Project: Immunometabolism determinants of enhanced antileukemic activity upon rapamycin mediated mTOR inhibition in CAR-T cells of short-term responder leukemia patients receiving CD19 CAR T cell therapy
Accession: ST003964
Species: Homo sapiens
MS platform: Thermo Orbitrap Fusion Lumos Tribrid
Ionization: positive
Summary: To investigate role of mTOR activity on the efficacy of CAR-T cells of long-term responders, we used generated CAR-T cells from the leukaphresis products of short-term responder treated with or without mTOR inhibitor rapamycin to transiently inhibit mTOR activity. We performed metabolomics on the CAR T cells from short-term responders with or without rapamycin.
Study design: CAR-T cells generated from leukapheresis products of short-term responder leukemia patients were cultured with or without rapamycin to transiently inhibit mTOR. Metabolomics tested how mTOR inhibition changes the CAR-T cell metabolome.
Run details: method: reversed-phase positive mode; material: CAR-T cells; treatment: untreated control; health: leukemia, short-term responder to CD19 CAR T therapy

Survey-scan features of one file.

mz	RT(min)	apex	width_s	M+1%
539.2831	13.38	5.0e5	119	-
305.1736	13.38	4.0e5	8	-
149.6112	13.39	5.3e5	7	-
281.2111	13.39	5.3e5	50	-
374.2536	13.39	3.4e5	39	-
388.2330	13.40	3.7e5	118	-
446.2749	13.40	3.6e5	43	-
527.2838	13.40	3.4e5	5	-
377.2319	13.40	3.4e5	7	-
271.1904	13.40	3.1e5	9	-
124.0756	13.40	3.1e5	65	-
457.2046	13.41	5.4e5	11	-
321.2049	13.41	4.4e5	69	-
300.1807	13.41	3.6e5	8	-
333.2049	13.41	3.1e5	21	-
221.1902	13.41	3.1e5	14	-
402.3578	13.42	5.4e5	4	-
279.1952	13.42	4.7e5	99	-
332.3313	13.43	1.3e6	5	-
497.2359	13.43	4.7e5	107	-
453.1676	13.45	1.5e6	4	27
279.2319	13.45	1.2e6	5	-
337.2356	13.45	9.9e5	9	22
369.3515	13.45	7.1e5	32	-
365.2322	13.45	4.7e5	60	-
339.2527	13.45	3.2e5	9	-
185.1173	13.45	3.1e5	22	-
135.0804	13.46	1.5e6	6	-
823.3794	13.46	5.2e5	3	-
397.2008	13.46	4.6e5	5	-
402.3216	13.46	3.4e5	6	-
846.4427	13.46	3.4e5	2	-
295.1163	13.47	5.8e5	28	-
262.0865	13.47	3.7e5	3	-
613.3196	13.47	3.4e5	44	-
400.3423	13.48	1.1e6	4	-
284.3313	13.48	8.9e5	5	-
295.1906	13.49	1.4e6	10	-
330.2640	13.49	6.0e5	29	-
573.2881	13.49	5.5e5	45	-
502.2936	13.50	6.8e5	6	-
416.2645	13.50	4.5e5	96	-
186.1854	13.50	4.1e5	2	-
730.5941	13.51	3.0e5	9	-
313.2376	13.52	1.4e6	7	20
149.6145	13.52	7.3e5	7	-
465.2839	13.52	4.2e5	74	-
662.3301	13.52	3.9e5	3	-
393.2266	13.52	3.6e5	66	-
474.2698	13.52	3.1e5	13	-
191.1431	13.53	7.6e5	7	-
631.3298	13.53	4.3e5	50	-
379.2469	13.53	4.0e5	51	-
263.1641	13.53	3.8e5	7	-
195.9935	13.53	3.2e5	32	-
387.2375	13.53	3.0e5	8	-
267.2319	13.54	7.8e5	8	-
372.3472	13.54	6.1e5	6	-
249.2214	13.54	3.8e5	7	-
428.3372	13.54	3.6e5	2	-
207.1016	13.54	3.2e5	6	-
330.2276	13.54	3.1e5	7	-
256.2271	13.55	6.5e5	5	-
310.2015	13.55	3.8e5	4	-
307.2258	13.55	3.8e5	9	-
426.3581	13.56	1.1e6	5	30
243.1953	13.56	3.6e5	34	-
225.1850	13.56	3.5e5	18	-
534.2552	13.56	3.2e5	2	-
510.2909	13.57	4.8e5	35	53
481.2410	13.58	5.0e5	162	-
172.1696	13.58	4.0e5	4	-
233.1538	13.58	3.6e5	21	-
422.2387	13.58	3.2e5	18	-
439.2693	13.59	3.7e5	53	-
488.2857	13.59	3.5e5	10	-
153.0546	13.60	3.3e5	15	-
386.2903	13.60	3.1e5	8	-
263.2005	13.60	3.0e5	6	-
209.1536	13.61	8.2e5	6	-
265.1797	13.61	7.6e5	7	-
615.3351	13.61	4.5e5	69	-
268.2273	13.61	3.6e5	3	-
804.5513	13.61	3.3e5	10	-
674.5049	13.62	1.0e6	5	41
326.3782	13.62	9.1e5	4	-
355.0699	13.62	8.5e5	5	-
541.2987	13.62	7.5e5	61	-
293.2113	13.62	6.1e5	95	-
391.2467	13.62	5.2e5	24	-
499.2888	13.62	4.2e5	54	-
151.1481	13.62	3.9e5	5	-
244.2272	13.62	3.2e5	2	-
316.2483	13.62	3.0e5	2	-
191.1795	13.63	7.4e5	5	-
467.2622	13.63	6.5e5	86	-
358.3681	13.63	5.4e5	4	-
403.2321	13.63	3.0e5	3	-
628.1838	13.64	2.0e6	4	31
153.1274	13.64	3.2e5	146	-
374.2537	13.65	3.4e5	13	-
323.2211	13.66	4.9e5	34	-
263.1640	13.66	3.4e5	14	-
369.2631	13.67	4.6e5	25	-
407.2047	13.67	3.5e5	25	-
349.2368	13.67	3.1e5	8	-
378.2122	13.68	1.6e6	7	25
270.2428	13.68	8.4e5	12	-
337.1048	13.68	5.2e5	3	-
453.1679	13.68	4.3e5	4	-
371.3270	13.68	4.1e5	3	-
539.3203	13.68	3.7e5	41	-
123.9643	13.68	3.2e5	11	-
451.2309	13.68	3.1e5	16	-
474.2699	13.68	3.0e5	9	-
460.2696	13.69	1.5e6	4	42
500.2772	13.69	1.2e6	4	-
149.0597	13.69	6.9e5	4	-
360.2381	13.69	4.9e5	125	-
571.3091	13.69	4.1e5	107	-
378.2487	13.69	3.5e5	8	-
423.2743	13.69	3.4e5	22	-
299.1854	13.69	3.1e5	6	-
170.0964	13.71	5.5e5	4	-
277.2162	13.71	4.3e5	68	-
537.3048	13.71	3.4e5	34	-
671.3616	13.71	3.0e5	16	-
335.2199	13.72	1.4e6	26	-
479.3562	13.72	1.0e6	4	-
153.0546	13.72	3.3e5	20	-
116.0526	13.73	9.8e5	125	-
404.3889	13.73	5.2e5	3	-
165.9829	13.73	4.6e5	71	-
165.1638	13.73	4.5e5	17	-
459.2575	13.73	4.2e5	30	-
288.2536	13.73	4.1e5	4	-
631.3303	13.73	3.6e5	3	-
449.2890	13.73	3.2e5	10	-
371.1013	13.73	3.1e5	13	-
186.1853	13.74	6.6e5	6	-
402.2488	13.74	4.5e5	57	-
313.2012	13.74	3.4e5	16	-
138.9953	13.74	3.3e5	15	-
387.2374	13.74	3.0e5	6	-
492.8164	13.75	9.2e5	2	-
303.8840	13.75	7.4e5	8	-
613.3197	13.75	3.9e5	31	-
288.1960	13.75	3.8e5	3	-
137.9875	13.75	3.5e5	35	-
467.8014	13.75	3.4e5	4	-
508.8278	13.75	3.3e5	8	-
101.5087	13.75	3.1e5	16	-
325.2375	13.76	6.9e5	10	-
307.2266	13.76	3.6e5	16	-
137.0597	13.76	3.3e5	6	-
300.2536	13.77	5.6e5	12	-
356.2793	13.77	3.5e5	4	-
265.2163	13.78	9.0e5	24	-
283.2268	13.78	5.4e5	38	-
259.1904	13.78	3.7e5	3	-
128.9507	13.78	3.5e5	26	-
360.3624	13.78	3.3e5	2	-
185.1174	13.78	3.3e5	6	-
481.2784	13.79	4.6e5	96	-
339.2528	13.79	4.4e5	24	-
768.5532	13.79	3.4e5	12	-
183.1380	13.79	3.1e5	9	-
145.1012	13.79	3.0e5	60	-
149.9561	13.80	4.8e5	13	-
343.2857	13.80	4.5e5	14	-
430.3165	13.80	3.5e5	22	-
172.9563	13.80	3.5e5	21	-
207.0175	13.80	3.2e5	19	-
382.3164	13.81	1.5e6	4	-
457.2045	13.81	3.7e5	25	-
814.6878	13.81	3.6e5	14	-
117.9595	13.81	3.4e5	48	-
523.3251	13.81	3.3e5	5	-
525.3042	13.82	5.7e5	25	-
430.3528	13.82	5.5e5	4	-
384.3108	13.82	3.5e5	15	-
555.3147	13.83	4.1e5	95	-
427.1943	13.83	3.3e5	8	-
393.2628	13.84	5.6e5	54	-
398.2388	13.84	4.2e5	16	-
374.2901	13.84	3.6e5	34	-
305.2100	13.84	3.5e5	7	-
221.1174	13.84	3.5e5	80	-
462.3062	13.84	3.4e5	9	-
283.1158	13.84	3.2e5	15	-
229.1436	13.84	3.2e5	13	-
312.3627	13.85	9.5e5	4	-
384.2957	13.85	8.8e5	4	-
353.2687	13.85	7.4e5	8	-
666.4344	13.85	4.3e5	8	-
428.3734	13.85	3.7e5	3	-
453.2825	13.85	3.2e5	9	-
388.2694	13.85	3.2e5	26	-
451.2685	13.86	4.1e5	71	-
393.2271	13.86	3.0e5	9	-
277.1796	13.87	5.0e5	24	-
432.2384	13.87	4.4e5	2	-
732.5488	13.88	1.2e6	8	41
111.5218	13.88	6.4e5	32	-
452.2776	13.88	5.2e5	5	-
456.3686	13.88	4.6e5	3	-
281.0512	13.88	4.2e5	3	-
299.1856	13.88	3.7e5	14	-
646.3349	13.88	3.3e5	3	-
686.3282	13.89	4.5e5	5	-
534.3275	13.89	3.8e5	46	-
532.4574	13.89	3.3e5	7	-
297.0828	13.90	2.1e6	4	-
299.0621	13.90	7.0e5	3	-
248.0590	13.90	6.3e5	2	-
224.0634	13.90	4.3e5	3	-
640.3463	13.90	3.3e5	4	-
494.2069	13.90	1.2e6	3	-
400.3787	13.90	1.2e6	5	27
523.2886	13.90	4.4e5	91	-
100.0134	13.90	4.0e5	5	-
581.3308	13.90	3.6e5	16	-
138.0994	13.90	3.6e5	10	-
489.2306	13.92	3.4e5	27	-
236.2222	13.93	2.1e6	4	-
241.1779	13.93	5.4e5	3	-
383.2792	13.95	5.0e5	13	-
575.3039	13.95	4.4e5	35	-
395.1678	13.95	3.4e5	5	-
287.1483	13.95	3.0e5	5	-
323.2582	13.96	5.5e5	60	-
237.1116	13.96	3.4e5	3	-
203.1431	13.96	3.3e5	19	-
338.2175	13.96	3.2e5	3	-
405.2624	13.96	3.1e5	6	-
569.2933	13.96	3.1e5	12	-
325.2011	13.97	1.4e6	12	-
384.3836	13.97	6.7e5	3	-
599.3407	13.97	4.0e5	35	-
372.3107	13.97	3.8e5	5	-
512.3066	13.97	3.3e5	5	-
421.2591	13.97	3.2e5	11	-
468.3082	13.98	6.5e5	6	-
281.2476	13.98	4.6e5	20	-
309.2427	13.98	4.6e5	24	-
422.2387	13.98	4.4e5	18	-
253.2163	13.98	4.1e5	6	-
359.2062	13.98	4.1e5	12	-
407.2783	13.98	3.5e5	18	-
155.0703	13.98	3.4e5	9	-
327.2531	13.99	8.6e5	7	-
451.3044	13.99	3.6e5	15	-
344.2431	13.99	3.5e5	30	-
349.2358	14.00	6.3e5	8	-
100.0134	14.00	3.4e5	3	-
615.3356	14.00	3.3e5	12	-
365.1572	14.00	3.0e5	12	-
283.1158	14.01	3.7e5	8	-
376.1964	14.01	3.2e5	10	-
548.2749	14.02	1.2e6	4	-
237.2215	14.02	5.1e5	5	-
474.2695	14.02	4.2e5	5	-
471.2579	14.02	3.7e5	9	-
395.2426	14.02	3.3e5	8	-
343.2112	14.02	3.2e5	4	-
290.1966	14.02	3.0e5	7	-
507.3872	14.03	1.5e6	4	-
255.2319	14.03	9.0e5	6	-
351.2529	14.03	4.7e5	71	-
553.2992	14.03	4.2e5	12	-
332.1704	14.03	3.6e5	35	-
467.2253	14.03	3.6e5	23	-
437.2540	14.03	3.5e5	29	-
409.2951	14.03	3.3e5	7	-
330.1911	14.04	3.7e5	18	-
539.3205	14.04	3.2e5	11	-
327.0782	14.05	1.2e6	4	-
337.2016	14.05	4.0e5	4	-
523.3258	14.05	4.0e5	12	-
446.2750	14.05	3.9e5	31	-
597.3252	14.05	3.8e5	89	-
379.2471	14.05	3.6e5	10	-
535.2721	14.05	3.2e5	7	-
460.3271	14.05	3.2e5	5	-
285.2060	14.05	3.1e5	10	-
377.2672	14.06	4.5e5	13	-
243.1227	14.06	4.3e5	71	-
485.2359	14.06	3.8e5	41	-
439.1940	14.06	3.4e5	9	-
509.3096	14.06	3.4e5	5	-
433.2936	14.06	3.4e5	8	-
278.6097	14.07	4.0e5	3	-
537.3052	14.07	3.6e5	8	-
444.2957	14.07	3.3e5	6	-
335.1836	14.07	3.1e5	9	-
237.1114	14.07	3.1e5	4	-
524.2746	14.08	2.0e6	5	23
369.2634	14.08	3.7e5	14	-
229.1435	14.08	3.6e5	8	-
287.1484	14.08	3.6e5	4	-
256.1545	14.08	3.2e5	41	-
169.1223	14.09	4.1e5	96	-
285.1319	14.09	3.6e5	47	-
726.0213	14.09	3.4e5	5	-
330.2274	14.09	3.2e5	12	-
155.0702	14.09	3.1e5	8	-
279.2319	14.10	2.1e6	6	24
315.1802	14.10	4.3e5	13	-
286.1649	14.10	3.8e5	7	-
197.1536	14.10	3.3e5	5	-
368.3159	14.10	3.3e5	8	-
263.1639	14.10	3.1e5	4	-
478.2935	14.11	1.4e6	5	41
319.2251	14.11	6.4e5	5	-
342.3002	14.11	6.1e5	7	-
328.2481	14.11	4.5e5	2	-
393.2263	14.11	3.9e5	5	-
226.1805	14.11	3.5e5	6	-
313.2011	14.11	3.0e5	4	-
790.5883	14.12	7.9e5	6	-
314.2691	14.12	6.1e5	7	-
316.2120	14.12	4.6e5	17	-
533.2567	14.12	3.7e5	29	-
279.0935	14.12	3.6e5	4	-
379.2106	14.12	3.3e5	3	-
369.1525	14.12	3.1e5	9	-
388.3059	14.13	4.8e5	14	-
666.3618	14.14	8.2e5	5	-
344.2066	14.14	3.6e5	9	-
200.2009	14.15	2.2e6	5	-
692.3405	14.15	1.3e6	4	31
195.1744	14.15	4.8e5	5	-
321.2423	14.15	4.5e5	62	-
555.2775	14.15	4.4e5	107	-
395.1677	14.15	3.6e5	5	-
366.3000	14.15	3.5e5	6	-
409.2949	14.15	3.5e5	10	-
439.2694	14.15	3.4e5	2	-
343.2112	14.15	3.1e5	10	-
100.0136	14.16	3.6e5	12	-
349.2002	14.16	3.6e5	3	-
269.2112	14.17	1.1e6	5	-
253.2163	14.17	6.2e5	17	-
681.9962	14.17	6.1e5	13	-
286.2379	14.17	5.0e5	4	-
506.2960	14.17	4.3e5	44	-
680.4801	14.18	4.2e5	5	-
462.3063	14.18	3.5e5	23	-
502.3739	14.18	3.1e5	4	-
149.6217	14.19	7.0e5	3	-
703.5073	14.19	6.4e5	10	81
474.4153	14.19	5.4e5	5	-
443.2633	14.19	5.0e5	43	-
725.5218	14.19	4.4e5	14	-
550.3225	14.19	4.2e5	56	-
358.2224	14.19	3.9e5	30	-
407.2785	14.19	3.9e5	10	-
435.3091	14.19	3.9e5	7	-
531.2776	14.19	3.8e5	113	-
339.2714	14.19	3.8e5	7	-
305.2477	14.19	3.8e5	8	-
725.5575	14.19	3.3e5	6	-
534.3272	14.19	3.2e5	11	-
271.2268	14.20	2.2e6	8	17
267.1721	14.20	1.3e6	6	-
550.2900	14.20	7.4e5	4	-
177.0911	14.20	3.9e5	8	-
346.1857	14.20	3.5e5	5	-
766.5746	14.20	3.2e5	6	-
172.9564	14.21	3.5e5	12	-
225.2215	14.21	3.2e5	3	-
539.3212	14.21	3.0e5	4	-
115.9640	14.22	7.1e5	155	-
371.1012	14.22	4.8e5	8	-
284.9109	14.22	4.1e5	30	-
243.1951	14.22	3.7e5	8	-
459.2575	14.22	3.5e5	12	-
112.5196	14.22	3.2e5	7	-
204.1383	14.23	1.2e6	4	-
111.5218	14.23	9.3e5	17	-
345.1521	14.23	6.3e5	68	-
156.9906	14.23	6.2e5	124	-
367.2475	14.23	5.3e5	59	-
307.1526	14.23	4.4e5	11	-
423.2744	14.23	3.7e5	23	-
122.1000	14.23	3.5e5	12	-
158.1540	14.23	3.1e5	3	-
249.1849	14.24	8.9e5	4	-
153.1274	14.24	3.5e5	11	-
379.1730	14.24	3.3e5	8	-
265.1797	14.24	3.3e5	5	-
705.5821	14.25	7.7e5	70	-
494.3241	14.25	7.1e5	12	-
241.2163	14.25	6.8e5	10	-
542.2066	14.25	6.2e5	2	-
460.3272	14.25	4.7e5	6	-
349.2734	14.25	3.6e5	10	-
376.1965	14.25	3.0e5	6	-
429.0889	14.26	8.5e5	4	-
495.3292	14.26	3.9e5	11	-
